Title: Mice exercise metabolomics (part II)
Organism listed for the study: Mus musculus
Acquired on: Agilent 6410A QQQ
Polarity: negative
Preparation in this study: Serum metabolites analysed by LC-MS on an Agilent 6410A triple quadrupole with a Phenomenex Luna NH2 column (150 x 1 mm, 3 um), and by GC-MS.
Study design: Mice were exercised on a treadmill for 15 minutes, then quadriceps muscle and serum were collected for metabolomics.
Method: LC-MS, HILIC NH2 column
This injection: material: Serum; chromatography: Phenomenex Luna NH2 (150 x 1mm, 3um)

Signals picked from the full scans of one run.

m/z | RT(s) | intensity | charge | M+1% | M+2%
241.074 | 234 | 9.3e2 | - | - | -
481.317 | 235 | 1.2e3 | - | - | -
180.062 | 235 | 8.7e2 | - | - | -
343.236 | 235 | 8.1e2 | - | - | -
831.503 | 236 | 3.1e3 | 1 | 53 | -
459.296 | 236 | 2.6e3 | 1 | 31 | -
271.230 | 236 | 2.0e3 | 1 | 21 | -
201.023 | 237 | 3.4e3 | - | - | -
375.220 | 237 | 1.7e3 | - | - | -
823.534 | 237 | 1.7e3 | 1 | 40 | -
143.035 | 237 | 1.4e3 | - | - | -
895.515 | 237 | 1.2e3 | - | - | -
435.297 | 238 | 3.7e3 | 1 | 27 | -
821.522 | 238 | 2.2e3 | 1 | 61 | -
811.522 | 238 | 1.1e3 | - | - | -
128.073 | 238 | 9.1e2 | - | - | -
435.295 | 239 | 3.8e3 | 1 | 27 | -
315.211 | 239 | 2.3e3 | - | - | -
130.993 | 239 | 1.4e3 | - | - | -
249.035 | 239 | 1.3e3 | - | - | -
243.066 | 239 | 8.7e2 | - | - | -
275.202 | 240 | 1.7e3 | 1 | 31 | -
901.555 | 240 | 8.3e2 | - | - | -
218.036 | 241 | 1.8e3 | - | - | -
265.219 | 241 | 1.0e3 | - | - | -
310.282 | 241 | 9.6e2 | - | - | -
805.488 | 241 | 9.2e2 | - | - | -
808.506 | 242 | 2.2e3 | - | - | -
959.489 | 242 | 1.1e3 | - | - | -
129.092 | 242 | 9.8e2 | - | - | -
433.282 | 243 | 8.1e2 | - | - | -
136.892 | 244 | 1.0e3 | - | - | -
369.120 | 246 | 3.7e3 | - | - | -
230.987 | 246 | 1.3e3 | - | - | -
180.990 | 246 | 1.1e3 | - | - | -
417.073 | 249 | 9.0e2 | - | - | -
343.228 | 250 | 2.5e3 | - | - | -
269.245 | 250 | 2.4e3 | - | - | -
898.319 | 250 | 1.5e3 | 1 | 82 | -
249.181 | 250 | 1.3e3 | - | - | -
